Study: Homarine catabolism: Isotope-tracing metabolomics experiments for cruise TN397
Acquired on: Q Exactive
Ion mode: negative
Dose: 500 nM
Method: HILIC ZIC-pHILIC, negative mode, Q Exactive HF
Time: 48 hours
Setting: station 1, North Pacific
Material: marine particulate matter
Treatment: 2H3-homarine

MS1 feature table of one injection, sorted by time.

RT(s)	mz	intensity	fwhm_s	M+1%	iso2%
209	189.0889	3.7e4	8	-	-
209	84.9500	2.0e5	11	-	-
209	210.0783	6.2e4	6	-	-
209	218.1045	4.7e4	23	-	-
209	222.9697	4.3e4	20	-	-
209	126.0299	4.2e4	5	-	-
209	108.0444	3.9e4	7	-	-
209	114.0549	3.8e4	8	-	-
209	159.0297	3.7e4	10	-	-
210	99.0076	5.1e4	18	-	-
210	124.0459	4.7e4	17	-	-
210	74.9926	4.6e4	14	-	-
211	311.1687	4.8e4	7	-	-
213	61.0043	1.1e5	29	-	-
213	143.0351	4.8e4	10	-	-
213	206.1627	3.6e4	5	-	-
214	228.0696	6.2e4	7	-	-
215	103.0389	3.1e5	21	-	-
215	227.2016	5.5e4	24	-	-
215	117.0189	5.4e4	11	-	-
215	93.0195	3.7e4	7	-	-
216	128.0342	6.4e4	23	-	-
217	117.0910	6.7e4	80	-	-
217	337.9064	4.5e4	7	-	-
217	136.9474	3.9e4	18	-	-
218	214.0785	8.9e4	12	-	-
218	239.1063	6.1e4	165	-	-
218	238.1275	6.0e4	36	-	-
218	113.0233	4.7e4	13	-	-
220	110.0236	7.3e4	93	-	-
220	84.0443	7.3e4	16	-	-
220	119.0352	6.9e4	30	-	-
220	125.0709	6.8e4	9	-	-
220	80.0242	6.5e4	34	-	-
220	68.0242	6.4e4	23	-	-
220	169.0513	5.9e4	8	-	-
220	108.0443	5.8e4	7	-	-
220	97.0031	4.3e4	9	-	-
220	99.0552	3.6e4	7	-	-
220	155.0011	8.1e4	13	-	-
221	214.0803	1.0e5	26	-	-
222	122.0349	4.5e5	14	-	-
222	124.0505	4.1e5	5	-	-
222	200.0936	1.3e5	8	-	-
222	120.0192	1.2e5	6	-	-
222	213.0891	1.0e5	6	-	-
222	115.0290	8.6e4	8	-	-
222	248.7661	7.9e4	8	-	-
222	174.0665	7.9e4	7	-	-
222	230.1047	6.8e4	7	-	-
222	155.0354	6.1e4	5	-	-
222	116.0343	4.9e4	6	-	-
222	211.0734	4.9e4	8	-	-
222	201.0886	4.5e4	7	-	-
222	146.0463	3.8e4	5	-	-
223	87.0075	2.4e5	29	-	-
223	144.0557	2.0e5	10	-	-
223	211.9117	5.8e4	6	-	-
223	311.1690	4.6e4	8	-	-
223	215.0094	4.5e4	12	-	-
223	223.0737	3.8e4	5	-	-
225	61.0270	1.2e5	19	-	-
226	87.0440	4.2e5	97	-	-
226	111.0076	6.9e4	34	-	-
226	117.0187	5.4e4	12	-	-
227	93.0334	2.8e5	80	-	-
227	154.0864	1.2e5	44	-	-
227	100.9844	9.4e4	60	-	-
227	143.0704	3.8e4	6	-	-
228	115.0389	4.2e5	21	-	-
230	174.0665	6.4e4	14	-	-
230	473.2825	4.2e4	33	-	-
230	125.0710	3.9e4	6	-	-
230	129.0183	2.0e5	57	-	-
230	204.0885	6.2e4	37	-	-
230	221.1544	5.5e4	6	-	-
231	110.0236	6.3e4	26	-	-
231	116.9333	6.0e4	21	-	-
231	80.0242	4.7e4	5	-	-
231	157.0860	4.7e4	7	-	-
232	76.9868	4.1e5	5	-	-
232	94.0035	7.6e4	20	-	-
232	228.0889	6.3e4	7	-	-
232	147.0555	6.1e4	5	-	-
232	85.0395	5.6e4	20	-	-
232	80.9156	5.5e4	21	-	-
232	201.0887	5.3e4	14	-	-
232	243.0998	5.2e4	11	-	-
232	176.0570	5.0e4	9	-	-
232	78.9176	4.8e4	8	-	-
232	178.0614	3.7e4	13	-	-
233	206.0465	4.1e4	6	-	-
234	117.0194	8.5e4	9	-	-
234	112.0505	6.6e4	15	-	-
234	203.0933	6.4e4	27	-	-
234	196.0623	5.6e4	12	-	-
234	99.0553	4.8e4	21	-	-
235	207.0658	3.2e5	6	-	-
235	61.0269	9.8e4	9	-	-
235	164.0821	8.5e4	35	-	-
